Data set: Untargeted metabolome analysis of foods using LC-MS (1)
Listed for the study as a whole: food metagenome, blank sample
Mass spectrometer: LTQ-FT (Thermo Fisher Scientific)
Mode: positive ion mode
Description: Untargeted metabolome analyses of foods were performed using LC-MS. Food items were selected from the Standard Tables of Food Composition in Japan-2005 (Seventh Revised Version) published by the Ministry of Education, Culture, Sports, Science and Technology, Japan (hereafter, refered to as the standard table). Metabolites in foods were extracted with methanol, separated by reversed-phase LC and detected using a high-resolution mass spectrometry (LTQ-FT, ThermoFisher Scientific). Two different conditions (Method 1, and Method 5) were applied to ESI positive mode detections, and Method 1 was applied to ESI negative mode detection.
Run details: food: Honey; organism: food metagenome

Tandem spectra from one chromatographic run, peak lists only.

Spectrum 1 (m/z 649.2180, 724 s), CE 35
326.031/1.000
489.177/0.448
327.042/0.397
602.596/0.382
270.923/0.338
325.088/0.193
563.888/0.119
623.696/0.115

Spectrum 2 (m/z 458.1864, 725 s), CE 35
440.054/1.000
430.914/0.163
416.272/0.076
297.292/0.071
134.071/0.063
422.178/0.061
242.120/0.055
368.345/0.044

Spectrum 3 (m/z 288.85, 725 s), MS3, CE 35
271.052/1.000
252.981/0.893
225.205/0.558
181.074/0.285
211.130/0.280
259.304/0.218
126.934/0.214
213.015/0.212
241.145/0.195
149.530/0.117
171.104/0.108
162.830/0.097
184.959/0.086
165.122/0.086
223.177/0.076
141.185/0.068
198.733/0.065
118.998/0.063
134.957/0.055
243.024/0.054
96.885/0.053
222.574/0.051

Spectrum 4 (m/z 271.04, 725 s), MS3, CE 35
253.032/1.000
241.066/0.813
235.019/0.440
127.009/0.297
193.115/0.245
145.136/0.222
180.963/0.155
224.931/0.150
207.003/0.148
213.180/0.131
216.952/0.117
96.961/0.103
163.084/0.095
153.115/0.086
165.227/0.083
143.131/0.080
177.052/0.066
111.058/0.058
223.051/0.056
187.197/0.055
98.825/0.054
149.135/0.052

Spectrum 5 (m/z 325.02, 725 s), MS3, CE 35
288.898/1.000
314.819/0.414
271.070/0.394
163.135/0.326
246.853/0.143
258.639/0.106
144.997/0.076

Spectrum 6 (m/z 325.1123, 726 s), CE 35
288.831/1.000
271.032/0.246
258.792/0.147
162.891/0.132
253.024/0.083
307.029/0.070
144.837/0.070

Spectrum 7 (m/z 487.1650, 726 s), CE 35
325.026/1.000
288.789/0.355
270.973/0.046
450.863/0.046

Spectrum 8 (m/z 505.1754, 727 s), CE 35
486.756/1.000
325.002/0.610
325.793/0.498
145.096/0.202
485.352/0.158
289.096/0.142
487.531/0.136
450.930/0.086
196.140/0.077
390.033/0.069
280.151/0.056
450.278/0.044
199.802/0.044
259.068/0.040

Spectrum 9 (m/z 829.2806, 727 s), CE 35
520.996/1.000

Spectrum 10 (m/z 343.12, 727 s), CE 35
325.058/1.000
289.314/0.096
254.062/0.089
259.888/0.054

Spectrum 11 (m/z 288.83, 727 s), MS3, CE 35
271.102/1.000
253.131/0.846
144.870/0.229
162.753/0.214
170.973/0.169
210.946/0.158
240.901/0.129
126.945/0.127
252.449/0.118
242.834/0.117
181.091/0.117
199.173/0.115
225.212/0.091
245.185/0.066
189.075/0.065
111.071/0.060
226.620/0.060
222.882/0.048
128.982/0.047

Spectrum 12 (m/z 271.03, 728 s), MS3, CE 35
253.053/1.000
241.101/0.868
126.970/0.284
180.878/0.200
207.031/0.200
235.027/0.196
193.305/0.196
225.109/0.178
216.980/0.159
173.068/0.143
144.986/0.126
205.061/0.119
179.108/0.117
80.829/0.114
223.216/0.108
187.097/0.106
96.993/0.097
165.233/0.094
210.918/0.093
84.979/0.079
192.650/0.077
114.890/0.076

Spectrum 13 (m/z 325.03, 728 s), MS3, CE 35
289.013/1.000
270.943/0.734
144.701/0.733
234.838/0.156
258.711/0.146
163.212/0.107
247.163/0.061

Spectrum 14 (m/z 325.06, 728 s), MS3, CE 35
162.985/1.000
270.952/0.724
288.990/0.644
279.384/0.438

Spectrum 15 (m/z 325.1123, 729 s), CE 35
288.799/1.000
270.964/0.258
258.774/0.138
162.883/0.132
253.035/0.072
307.104/0.070
144.938/0.061

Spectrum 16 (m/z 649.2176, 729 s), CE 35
325.964/1.000
324.885/0.897
452.334/0.330
618.197/0.244
622.645/0.229
510.966/0.217
307.207/0.208
439.392/0.180
366.316/0.152
632.638/0.120
270.890/0.084
428.238/0.077
631.257/0.068
308.174/0.058
309.375/0.058

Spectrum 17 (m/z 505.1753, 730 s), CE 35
486.749/1.000
495.569/0.491
325.090/0.406
420.514/0.155
342.030/0.151
487.443/0.145
169.950/0.128
152.004/0.070

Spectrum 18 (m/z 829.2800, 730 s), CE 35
649.265/1.000
487.161/0.713

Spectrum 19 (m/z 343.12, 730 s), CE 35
324.997/1.000
326.089/0.097
288.783/0.082
324.386/0.044
271.113/0.041

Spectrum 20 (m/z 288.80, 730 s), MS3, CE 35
271.123/1.000
252.988/0.962
261.088/0.281
162.833/0.201
242.822/0.167
127.100/0.127
229.174/0.092
213.119/0.084
223.069/0.080
241.139/0.078
181.179/0.065
143.196/0.053
206.917/0.047
97.064/0.045
165.149/0.043

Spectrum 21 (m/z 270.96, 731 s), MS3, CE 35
253.096/1.000
241.100/0.930
235.178/0.338
193.056/0.296
126.988/0.288
144.761/0.201
180.940/0.190
108.981/0.142
188.990/0.127
213.069/0.109
98.934/0.098
205.012/0.095
179.140/0.088
123.040/0.073
129.061/0.069
211.038/0.069
168.862/0.062
187.105/0.056
97.043/0.055

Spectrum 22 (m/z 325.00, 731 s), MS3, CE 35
163.074/1.000
144.968/0.939
288.916/0.721
109.092/0.688
296.303/0.607
288.190/0.353
247.026/0.212

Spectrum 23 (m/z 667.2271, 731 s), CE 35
648.279/1.000
648.906/0.601
401.657/0.559
341.204/0.549
486.393/0.549
325.128/0.398
596.296/0.280
288.843/0.232
612.533/0.170
579.403/0.154

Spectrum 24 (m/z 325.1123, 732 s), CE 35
289.971/1.000
271.982/0.281
289.195/0.153
259.786/0.137
254.163/0.104
308.102/0.085
163.023/0.078
269.163/0.057
163.945/0.052

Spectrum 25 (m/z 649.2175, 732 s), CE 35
324.949/1.000
325.937/0.688
488.206/0.504
631.716/0.261
415.462/0.209
271.219/0.185
290.135/0.159
278.147/0.132
288.758/0.084
253.208/0.079
507.364/0.063
346.403/0.059
486.174/0.055
213.178/0.042

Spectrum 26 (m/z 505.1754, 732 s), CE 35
486.752/1.000
325.210/0.460
487.686/0.092
343.137/0.067

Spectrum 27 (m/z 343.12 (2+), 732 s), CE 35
324.935/1.000
325.953/0.124
289.063/0.057
271.144/0.044

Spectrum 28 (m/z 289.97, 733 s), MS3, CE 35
272.195/1.000
253.944/0.339
128.045/0.223
162.876/0.203
243.946/0.201
164.113/0.186
283.552/0.179
127.082/0.154
229.990/0.146
224.140/0.087

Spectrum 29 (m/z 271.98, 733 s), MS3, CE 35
225.832/1.000
254.191/0.929
189.300/0.832
242.082/0.691
126.891/0.676
177.999/0.643
182.063/0.401
228.140/0.390
111.933/0.373
236.192/0.336
129.973/0.324
193.135/0.322
128.061/0.279
194.313/0.217
243.783/0.191
208.107/0.179
145.120/0.176
151.889/0.128

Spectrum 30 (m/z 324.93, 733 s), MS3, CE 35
162.905/1.000
270.776/0.435
289.125/0.184
307.041/0.163
246.654/0.069

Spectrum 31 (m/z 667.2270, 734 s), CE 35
299.870/1.000
324.966/0.915
486.397/0.542
586.487/0.424
415.206/0.395
648.901/0.347
630.123/0.300
535.485/0.178
504.946/0.152
623.796/0.149
597.543/0.129

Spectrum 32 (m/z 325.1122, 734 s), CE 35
289.879/1.000
272.066/0.234
289.144/0.204
259.993/0.092
163.977/0.085
307.982/0.075
253.987/0.065
162.909/0.055
144.901/0.041

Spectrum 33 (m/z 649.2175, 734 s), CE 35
325.040/1.000
325.969/0.940
290.175/0.188
631.365/0.185
468.516/0.165
591.596/0.153
488.063/0.146
632.014/0.094
563.848/0.085
587.529/0.068
545.803/0.064
308.118/0.062
272.055/0.062

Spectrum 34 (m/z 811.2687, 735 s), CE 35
631.582/1.000
793.748/0.653
619.529/0.426
420.802/0.366
487.192/0.223

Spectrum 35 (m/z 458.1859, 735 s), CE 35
440.245/1.000
295.986/0.279
278.078/0.145
325.175/0.126
326.191/0.058
412.216/0.056
411.501/0.050
289.243/0.047
377.326/0.047
134.038/0.045
306.206/0.041

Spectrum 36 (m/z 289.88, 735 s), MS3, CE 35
254.127/1.000
272.271/0.391
230.409/0.268

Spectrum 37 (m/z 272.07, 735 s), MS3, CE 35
242.080/1.000
254.036/0.643
218.182/0.254
206.138/0.253
225.994/0.252
99.071/0.226
212.911/0.226
122.872/0.217
236.087/0.193
142.188/0.150
177.957/0.144
241.336/0.138
182.261/0.132
100.975/0.130
144.948/0.123
185.881/0.104
152.014/0.064

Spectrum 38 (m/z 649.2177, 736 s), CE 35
325.012/1.000
486.866/0.266
289.006/0.233
271.013/0.129
486.038/0.084
450.913/0.049

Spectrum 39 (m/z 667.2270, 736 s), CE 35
648.515/1.000
655.720/0.832
296.730/0.234
486.324/0.183
324.919/0.149
650.686/0.131
254.115/0.111
326.125/0.101
488.552/0.093
441.172/0.086
410.438/0.061
479.499/0.055

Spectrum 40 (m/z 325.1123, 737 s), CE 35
289.988/1.000
272.040/0.254
289.268/0.197
259.864/0.141
253.995/0.086
308.129/0.080
163.920/0.075
162.850/0.055
145.879/0.046

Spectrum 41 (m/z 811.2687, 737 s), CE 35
667.547/1.000
288.892/0.409
507.565/0.322
420.512/0.291
793.323/0.283
542.571/0.247
486.808/0.161
509.673/0.132
444.977/0.104
648.054/0.084
342.678/0.074
579.523/0.044

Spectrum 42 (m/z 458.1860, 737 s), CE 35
440.332/1.000
295.893/0.301
324.862/0.187
260.071/0.154

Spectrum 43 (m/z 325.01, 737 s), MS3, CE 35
159.590/1.000
288.273/0.759
192.817/0.709

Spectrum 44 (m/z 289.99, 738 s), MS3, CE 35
271.781/1.000
215.768/0.206
212.054/0.193
253.636/0.111

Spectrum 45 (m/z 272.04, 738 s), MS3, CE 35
253.908/1.000
142.239/0.137
242.166/0.122
244.260/0.106
127.055/0.088

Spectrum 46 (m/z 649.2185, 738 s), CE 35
324.924/1.000
486.901/0.541
306.775/0.100
289.197/0.083
271.079/0.078
631.114/0.073
613.176/0.063
450.430/0.051
253.101/0.049

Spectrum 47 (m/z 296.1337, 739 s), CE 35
278.334/1.000
115.898/0.394
250.278/0.246
232.086/0.152
175.841/0.139
188.214/0.118
189.205/0.115
205.951/0.107
266.239/0.094
210.249/0.094
191.988/0.091
141.180/0.054
129.977/0.051
260.290/0.042
146.051/0.041

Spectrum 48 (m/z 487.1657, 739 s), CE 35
324.901/1.000
325.990/0.580
288.899/0.237
450.963/0.075
271.058/0.057
452.229/0.057
289.996/0.053
223.035/0.051
258.913/0.046

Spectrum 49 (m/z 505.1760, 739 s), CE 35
470.198/1.000
277.034/0.582

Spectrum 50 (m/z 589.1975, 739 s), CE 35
308.758/1.000
307.455/0.821
391.372/0.555

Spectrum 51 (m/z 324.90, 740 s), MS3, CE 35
288.670/1.000
163.067/0.331
212.867/0.199

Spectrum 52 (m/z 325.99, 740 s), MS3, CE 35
289.748/1.000
254.206/0.417
259.535/0.362
308.176/0.324
272.274/0.215
235.811/0.205
248.281/0.205
130.046/0.154
128.082/0.135
229.300/0.119
136.262/0.071

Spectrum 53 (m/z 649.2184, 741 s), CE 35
324.945/1.000
486.735/0.424
451.022/0.233
289.008/0.132
271.094/0.099
469.081/0.079
316.921/0.078
229.187/0.065
234.971/0.053

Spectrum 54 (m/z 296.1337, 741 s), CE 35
278.046/1.000
267.074/0.302
277.183/0.273
259.861/0.263
218.121/0.163
162.143/0.162
222.913/0.147
116.121/0.147
254.212/0.119
241.961/0.113
227.806/0.102
202.233/0.093
209.090/0.092
250.158/0.082
217.186/0.077
269.319/0.073
232.115/0.073
125.931/0.070
170.182/0.070
266.146/0.070
230.092/0.069
175.931/0.068

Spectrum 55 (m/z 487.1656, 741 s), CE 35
326.036/1.000
325.060/0.531
289.863/0.163
307.003/0.140
288.811/0.127
271.878/0.086
470.423/0.064

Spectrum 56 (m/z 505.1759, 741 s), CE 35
488.438/1.000
387.335/0.600
173.856/0.367
462.283/0.330
198.043/0.305
415.843/0.216
317.251/0.187
288.265/0.173
308.265/0.148

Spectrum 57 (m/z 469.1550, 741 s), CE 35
324.970/1.000
451.116/0.651
289.249/0.483
306.991/0.476
270.979/0.245
387.901/0.239
239.136/0.237
441.452/0.166
355.172/0.159
415.112/0.095
233.249/0.092
279.135/0.070
433.276/0.058
391.059/0.055
365.055/0.049

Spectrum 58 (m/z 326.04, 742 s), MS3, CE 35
290.127/1.000
144.888/0.524
308.255/0.234

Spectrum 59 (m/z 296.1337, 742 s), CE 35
260.083/1.000
277.343/0.860
218.242/0.680
278.088/0.581
268.168/0.471
232.061/0.467
248.036/0.435
152.030/0.329
211.252/0.227
237.038/0.197
175.050/0.190
202.111/0.190
230.095/0.178
196.115/0.164
157.966/0.158
190.149/0.157
207.243/0.153
165.210/0.140
225.160/0.140
250.152/0.139
282.096/0.135
251.056/0.124

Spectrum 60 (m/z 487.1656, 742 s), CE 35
325.913/1.000
325.105/0.437
289.913/0.264
288.723/0.102
451.802/0.091
469.887/0.045
270.839/0.044
433.872/0.041
